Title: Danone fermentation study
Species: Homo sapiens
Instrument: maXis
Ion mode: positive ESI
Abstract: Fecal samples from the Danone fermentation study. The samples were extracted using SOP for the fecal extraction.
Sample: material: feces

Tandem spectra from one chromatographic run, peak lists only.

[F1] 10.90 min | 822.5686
peak_mz: 822.5674 820.9252 820.5737 820.2374 233.1766 337.1027 670.4689 215.1506 795.5387 467.3064 115.0722 726.1636 351.2278 438.2812 158.9631 81.0296 329.1956 583.4082 797.5326 818.9172 430.2840 621.4117 545.8745 679.4427 531.3083 312.8873 797.8622 787.5363
Height: 100 15 10 6 6 5 5 5 4 4 4 4 4 3 3 3 3 3 3 3 3 3 3 3 3 3 3 2

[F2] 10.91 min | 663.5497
peak_mz: 663.5502 661.4462 311.2937 309.2853 661.7856 661.9387 422.9625 87.0501 644.2880 101.0697 157.1218 467.8287 661.5201 660.5742 661.2004 543.7626 187.0004 661.5745 200.1320 497.0453 90.9771 272.0679 660.3033 295.8529 525.0233 651.4515 117.0919 115.0772
Height: 100 30 12 11 10 6 6 5 5 4 4 4 4 4 4 4 4 4 3 3 3 3 3 3 3 3 3 3

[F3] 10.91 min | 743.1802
peak_mz: 743.1885 725.4981 309.2821 739.6002 726.1755 725.8331 87.0435 739.4998 117.0929 233.1710 741.5844 81.0327 261.1760 741.5380 158.9658 90.9759 603.4008 701.4801 741.1978 627.9047 452.2573 655.4368 707.4739 740.8793
Height: 100 94 83 77 52 52 49 36 31 29 29 28 28 27 26 23 23 22 21 21 20 20 20 20

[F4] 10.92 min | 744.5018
peak_mz: 744.4952 725.8383 742.8434 742.5094 725.4988 726.1684 87.0449 200.1231 741.5567 309.2818 741.1977 81.0305 101.0736 740.8556 741.9854 473.2713 316.2047 258.1660 677.4450 203.1274 157.1235 737.5042 741.6125
Height: 100 32 28 23 23 18 10 9 8 6 6 5 5 4 4 4 3 3 3 3 3 3 3

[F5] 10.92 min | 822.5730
peak_mz: 822.5676 820.9151 820.5793 821.0635 108.0854 819.8757 157.1214 438.2896 737.4999 525.8618 554.3634 795.5590 820.2507 337.1101 583.3954 641.4464 331.2125 806.1976 432.9651 87.0450 818.7673 818.0118 820.4742 487.3204 496.3253 99.0751 802.5503 805.5919
Height: 100 27 24 7 5 4 4 4 4 4 4 4 3 3 3 3 3 3 3 3 3 3 3 3 3 2 2 2

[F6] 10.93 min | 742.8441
peak_mz: 742.8359 87.0452 725.4968 258.1651 739.4731 741.1905 739.5622 417.2440 337.1086 725.8276 740.5983 309.2789 740.6457 740.8569 401.2142 739.6221 117.0960 345.2199 200.1228 397.3779 615.5820 302.2080 495.3243 726.1680 229.1442
Height: 100 70 40 39 38 37 28 27 27 25 24 23 20 20 19 19 18 17 16 16 16 16 16 16 16

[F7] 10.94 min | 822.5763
peak_mz: 822.5709 820.9144 820.5869 583.3940 679.4460 820.2421 505.3347 819.9014 117.0895 821.0530 496.3406 389.2518 81.0307 803.5573 806.5715 554.3665 563.3641 248.1627 438.2937 737.4930 725.8412 447.3071 157.1188 719.4869 563.3995 431.2949 87.0448 525.3498
Height: 100 22 18 6 5 5 4 4 4 4 4 4 3 3 3 3 3 3 3 3 3 3 3 3 3 3 2 2

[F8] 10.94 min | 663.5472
peak_mz: 663.5545 661.7902 661.4536 311.2962 309.2772 661.9679 661.3365 101.0711 661.5818 200.1374 621.4783 660.4990 215.1623 310.2809 660.6041 618.2683 381.3350 660.8968 326.1212 497.3290 425.2419 661.6949 273.1906 284.2839 287.1663 319.2235 321.1932 560.3040
Height: 100 25 12 10 8 5 5 5 5 4 4 4 4 4 4 3 3 3 3 3 3 3 3 3 3 3 2 2

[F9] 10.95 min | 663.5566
peak_mz: 663.5552 661.4494 661.7856 309.2798 661.9578 158.9650 311.2935 660.5909 661.9042 226.9516 337.1080 157.1207 249.0959 498.8920 313.1909 86.1064 176.1391 327.0789 87.0462 660.2645 661.5264 662.0382 220.9572 423.2789 453.3225 527.3372 659.9764 117.0905
Height: 100 15 11 9 6 6 6 5 4 4 3 3 3 3 3 3 2 2 2 2 2 2 2 2 2 2 2 2

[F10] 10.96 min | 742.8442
peak_mz: 742.8347 87.0441 741.1949 725.4972 81.0297 739.5977 417.2463 725.8248 229.1455 740.6107 157.1291 655.9269 401.2268 740.1626 425.2139 337.1053 301.2052 255.1543 175.1320 203.1257 213.1144
Height: 100 73 39 36 28 23 23 23 22 21 20 19 19 19 18 17 17 16 16 15 15

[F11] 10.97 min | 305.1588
peak_mz: 305.1566 303.1362 212.2455 92.0562 91.0535 80.0506 235.1666 81.0323 238.8975 266.9683 303.1790 235.0519 236.9232 284.9666
Height: 100 11 8 4 4 3 3 3 3 3 3 3 3 3

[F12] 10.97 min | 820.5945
peak_mz: 817.2092 447.2951 175.1328 816.8726 364.2469 117.0935 816.5730 817.5757 389.2495 115.0763 615.5768 496.8316 81.0279 438.2866 467.8094 670.9563 818.5554 612.4162 744.8440 467.3031 313.1913 679.4533 815.2256 417.6620 738.5031 816.9575 329.1987 526.3513
Height: 100 88 86 69 68 67 62 62 60 59 58 57 54 54 53 52 51 50 49 48 47 46 46 45 45 45 44 44

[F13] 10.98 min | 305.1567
peak_mz: 305.1573 212.2357 207.1317 90.9781 235.9767 303.1163 91.0501 113.0605 303.1931 289.1428 132.9818
Height: 100 5 4 3 3 3 3 3 3 2 2

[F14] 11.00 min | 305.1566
peak_mz: 305.1594 91.0532 303.1383 235.0699 91.0264 214.2347 212.2432 233.0672 235.1259 238.1387
Height: 100 9 5 4 3 3 3 3 2 2

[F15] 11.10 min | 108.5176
peak_mz: 87.0049 96.0101 95.0125 86.0058 90.9480 99.9491 78.0011 99.0175 97.9528 82.9970 81.9994 106.0149 89.0945 97.0049 105.0133
Height: 100 47 19 14 14 12 8 8 5 5 4 4 4 4 3

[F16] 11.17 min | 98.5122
peak_mz: 96.0097 87.0043 97.0095 95.0121 90.9489 86.0026 87.0295 77.9990
Height: 100 97 11 4 3 3 3 3

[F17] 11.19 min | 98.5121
peak_mz: 87.0042 96.0103 97.0071 90.9484 88.0031 80.9723 86.9810 95.0134 83.9426 78.0012
Height: 100 83 10 7 6 5 4 3 2 2

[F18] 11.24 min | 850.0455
peak_mz: 808.0021 850.0468 808.9926 675.9839 807.8398 655.9738 751.1777 248.9045 680.2011 753.5642 252.0939 715.4208 105.0371 123.0819 243.9427 451.9572 759.2314 624.6415 544.9784 708.1160 319.9322 731.7151 772.8144 540.6281 703.7159 742.3128 676.9452 758.6809
Height: 100 15 13 11 8 8 7 6 6 6 6 6 5 5 5 5 5 5 5 5 5 5 5 4 4 4 4 4

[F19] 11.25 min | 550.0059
peak_mz: 526.9912 527.4916 115.9605 133.9680 538.4978 525.9894 470.9865 526.9404 536.9992 151.9796 528.9843 539.0021 537.9977 247.9274 545.9506 470.4332 228.9083 527.9569 487.8236 513.4226 465.2658 512.7466 528.7580 519.7391 350.7809 423.0673 468.9658 354.3046
Height: 100 26 19 15 11 10 10 9 9 9 8 8 6 6 5 5 4 4 4 4 4 4 4 4 4 4 4 4

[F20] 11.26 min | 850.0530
peak_mz: 807.9960 850.0480 809.0002 245.9350 98.9847 543.9580 747.2813 563.9697 788.0711 808.6144 763.5715 149.0735 675.9888 451.9655 212.9153 758.2393 594.9101 627.6995 773.5499 782.5065 656.0680 695.9990 248.8895 98.0323 630.6787 668.6022 701.5956 708.6257
Height: 100 20 15 8 8 6 5 5 5 5 5 5 5 4 4 4 4 4 4 4 4 4 4 4 4 4 4 4

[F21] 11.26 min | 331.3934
peak_mz: 149.0589 268.8904 150.0677 286.8987 250.8760 296.3683 291.9027 105.0326 295.8572 298.3535 283.8332 286.8702 289.8977 319.8770 117.9980 170.9078 246.9249 285.9047 296.8534 180.9091 185.8875 188.9276 309.7997 315.1286 250.9022 295.3494 328.8572 243.8627
Height: 100 29 11 7 7 7 5 5 5 5 4 4 4 4 4 3 3 3 3 3 3 3 3 3 3 3 3 3

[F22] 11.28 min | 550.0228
peak_mz: 526.9952 527.4945 133.9688 115.9618 526.9236 95.0102 321.9302 229.9209 536.9999 319.9327 525.9926 247.9283 151.9835 451.0469 185.9504 496.7175 505.7719 491.7467 215.0596 515.9822 131.9733 451.9706 245.9374 412.3025 480.7635 118.9284 398.2087 449.8065
Height: 100 30 23 20 14 13 12 9 9 8 8 8 7 7 7 7 7 6 6 6 6 6 5 5 5 5 5 5

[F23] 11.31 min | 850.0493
peak_mz: 808.0004 850.0469 809.0015 675.9815 431.9492 695.9985 767.0696 225.9343 647.0163 794.7211 807.8457 808.8781 84.0308 765.4001 768.0574 243.9457 561.9698 339.9383 758.2483 151.0954 496.9578 655.9768 686.8184 762.4339 608.6981 642.6450 256.9665 304.9212
Height: 100 44 17 9 7 7 7 6 6 6 5 5 5 5 5 4 4 4 4 4 4 4 4 4 4 4 4 4

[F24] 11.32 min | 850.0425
peak_mz: 808.0016 850.0426 809.0056 654.3466 675.9465 809.6898 289.9412 185.9481 451.9459 655.9894 681.7029 739.0096 319.9367 634.6378 676.0140 809.4985 791.2838 149.0642 347.8452 359.9493 695.9866 338.9266 607.9402 648.5605 775.6095 783.6234 742.5955 257.9355
Height: 100 20 13 6 6 6 5 5 4 4 4 4 4 4 4 4 4 4 4 4 4 4 4 4 4 4 3 3

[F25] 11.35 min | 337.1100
peak_mz: 337.1050 330.8463 98.9824 312.8385 250.8813 320.9066 332.8856 329.8843 314.8217 286.8823 288.8875 297.1294 313.8894 332.8443 220.9059 272.8889 286.3386 328.1295 232.8721 133.0365 332.3661 335.2393 294.8365 292.7753 335.1656 105.0329 136.9361 148.9996
Height: 100 26 13 6 4 4 4 3 3 2 2 2 2 2 2 2 2 2 2 2 2 2 2 2 2 2 2 2

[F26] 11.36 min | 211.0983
peak_mz: 149.0606 105.0335 188.9230 150.0654 106.0406 179.9535 195.1243 193.9322 206.9327 84.9604 186.9262 189.9580 192.9259 186.9514 170.9148 197.0118 104.8494 143.9989 211.0988 204.9639 205.9253 126.9142 175.9128
Height: 100 56 34 14 10 10 9 9 7 6 6 6 6 6 6 6 5 5 5 4 4 4 4

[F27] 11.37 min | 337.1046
peak_mz: 337.1066 330.8464 98.9837 250.8770 285.8892 314.8742 307.8719 294.8287 312.8349 308.8979 330.4062 309.0644 296.3643 329.8647 188.9241 171.7862 250.9070 291.9082 251.8819 314.8235 291.3411 296.8615 302.8813 326.3758 332.8409 142.9435 183.0926 313.3678
Height: 100 10 3 2 2 2 2 2 2 1 1 1 1 1 1 1 1 1 1 1 1 1 1 1 1 1 1 1

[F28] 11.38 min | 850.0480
peak_mz: 808.0040 809.0032 850.0536 675.9833 337.9436 563.9673 247.9278 431.9245 739.6566 310.7373 784.2247 232.9262 523.9236 624.0363 807.9120 656.5813 807.7802 451.9461 670.5748 258.9618 407.8584 534.1949 412.8134 478.0365 339.9396 527.7002 648.2299 656.0082
Height: 100 47 28 14 9 9 7 7 7 6 6 6 6 6 6 6 6 5 5 5 5 5 5 5 5 5 5 5

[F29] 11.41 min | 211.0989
peak_mz: 149.0600 105.0332 193.9320 150.0633 188.9257 106.0312 174.9480 81.0697 149.0370 175.9165 84.9603 95.0449 153.0172 190.9632 179.9772 149.9454
Height: 100 37 11 11 6 6 5 5 5 5 4 4 4 4 3 3

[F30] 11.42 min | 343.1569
peak_mz: 163.0753 105.0343 164.0821 307.3730 282.8596 181.9536 306.7970 266.8335 266.9558 333.3633 215.1436 315.3525 310.0021 340.8921 163.0444 238.8782 257.9093 307.9000 237.8404 315.1004 320.8597 326.0264 106.0352 240.9992 264.8662 268.8936 283.0318 322.8150
Height: 100 19 15 5 5 4 4 4 4 4 3 3 3 3 3 3 3 3 3 3 3 3 3 3 2 2 2 2
